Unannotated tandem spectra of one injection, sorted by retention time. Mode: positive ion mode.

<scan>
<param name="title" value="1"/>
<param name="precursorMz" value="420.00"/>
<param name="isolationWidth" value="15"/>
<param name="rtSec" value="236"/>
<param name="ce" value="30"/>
<mz>57.0706 71.0862 85.1017 97.0651 127.1480 149.0232 207.0917 235.0974 277.1334 417.1519</mz>
<y>39 100 63 12 22 96 18 23 21 12</y>
</scan>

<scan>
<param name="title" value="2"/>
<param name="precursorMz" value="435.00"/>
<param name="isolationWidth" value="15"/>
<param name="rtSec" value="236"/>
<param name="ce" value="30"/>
<mz>84.0814 95.0861 180.0809 195.1491 206.0835 207.0916 208.0943 235.0977 429.2386 430.2428</mz>
<y>7 5 9 14 9 100 16 4 41 14</y>
</scan>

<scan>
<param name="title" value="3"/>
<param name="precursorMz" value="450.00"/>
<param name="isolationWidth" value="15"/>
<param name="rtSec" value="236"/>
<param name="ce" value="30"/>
<mz>69.0705 85.1015 149.0232 154.0496 267.0659 321.0746 428.1335 429.1384 445.1596 446.1630</mz>
<y>10 10 28 11 11 13 100 26 74 25</y>
</scan>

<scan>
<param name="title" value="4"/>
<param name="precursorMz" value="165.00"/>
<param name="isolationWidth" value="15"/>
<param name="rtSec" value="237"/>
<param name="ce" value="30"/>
<mz>57.0706 72.9377 90.9481 102.0916 104.9635 122.9739 132.9583 158.1538 159.1572 163.0386</mz>
<y>16 11 15 42 17 15 12 100 13 12</y>
</scan>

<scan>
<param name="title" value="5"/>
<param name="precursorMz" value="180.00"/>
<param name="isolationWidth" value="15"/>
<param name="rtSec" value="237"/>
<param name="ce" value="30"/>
<mz>61.0113 79.0217 90.9481 119.9509 132.9588 134.9560 149.0232 150.9509 152.9664 168.9614</mz>
<y>31 44 28 24 34 60 49 100 63 57</y>
</scan>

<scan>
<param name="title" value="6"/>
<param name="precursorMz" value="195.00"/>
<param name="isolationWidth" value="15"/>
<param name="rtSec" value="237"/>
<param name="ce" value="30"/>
<mz>57.0706 74.0970 81.0703 89.0601 95.0859 109.1013 135.0438 193.0494 194.1177 195.1015</mz>
<y>100 46 38 35 33 31 48 62 78 79</y>
</scan>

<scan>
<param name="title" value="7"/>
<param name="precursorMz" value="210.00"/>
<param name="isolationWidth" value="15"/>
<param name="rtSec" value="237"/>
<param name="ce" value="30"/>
<mz>57.0706 81.0704 95.0494 95.0859 107.0859 141.0002 150.9510 158.0268 202.9637 209.1532</mz>
<y>40 41 47 42 41 81 54 39 100 70</y>
</scan>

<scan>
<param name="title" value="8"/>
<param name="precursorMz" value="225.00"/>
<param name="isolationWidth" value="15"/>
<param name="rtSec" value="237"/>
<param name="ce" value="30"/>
<mz>79.0547 81.0703 84.9601 93.0702 95.0495 95.0858 97.0651 141.0002 165.0544 224.1276</mz>
<y>27 37 32 55 35 39 39 26 40 100</y>
</scan>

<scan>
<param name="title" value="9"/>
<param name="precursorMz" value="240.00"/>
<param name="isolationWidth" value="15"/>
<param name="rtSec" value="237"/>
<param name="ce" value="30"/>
<mz>57.0706 58.0658 81.0704 123.1169 192.0805 194.0962 195.0996 208.8826 226.8933 237.1017</mz>
<y>16 68 20 18 17 100 16 21 87 65</y>
</scan>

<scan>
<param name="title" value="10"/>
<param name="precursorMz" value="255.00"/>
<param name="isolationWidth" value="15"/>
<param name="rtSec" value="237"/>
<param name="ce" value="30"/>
<mz>51.9407 57.0706 81.0704 95.0858 109.1015 178.9460 195.1378 196.9564 209.0961 218.8682</mz>
<y>34 33 24 30 31 23 100 26 24 35</y>
</scan>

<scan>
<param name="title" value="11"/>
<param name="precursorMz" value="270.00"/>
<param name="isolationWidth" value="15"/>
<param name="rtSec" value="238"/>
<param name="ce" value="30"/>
<mz>51.9407 57.0706 69.0706 81.0704 95.0859 218.8684 219.8731 226.8933 230.0734 236.8781</mz>
<y>52 43 45 30 32 100 30 34 65 34</y>
</scan>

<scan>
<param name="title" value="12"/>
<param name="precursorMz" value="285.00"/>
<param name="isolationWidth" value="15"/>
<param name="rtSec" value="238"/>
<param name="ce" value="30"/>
<mz>51.9407 57.0707 69.0705 81.0703 95.0859 218.8683 226.8931 236.8783 279.0929 283.2625</mz>
<y>51 43 49 53 55 100 65 43 57 63</y>
</scan>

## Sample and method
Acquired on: Thermo Q Exactive Orbitrap
Run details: run type: standard; material: small molecule standard mixes; method: positive ion mode, C18 reversed phase; pulldowngroup: standards; chromatography: Reversed phase; Thermo Hypersil GOLD aQ C18 (100 x 2.1mm,1.9um); sample source: standards (STD)
Study: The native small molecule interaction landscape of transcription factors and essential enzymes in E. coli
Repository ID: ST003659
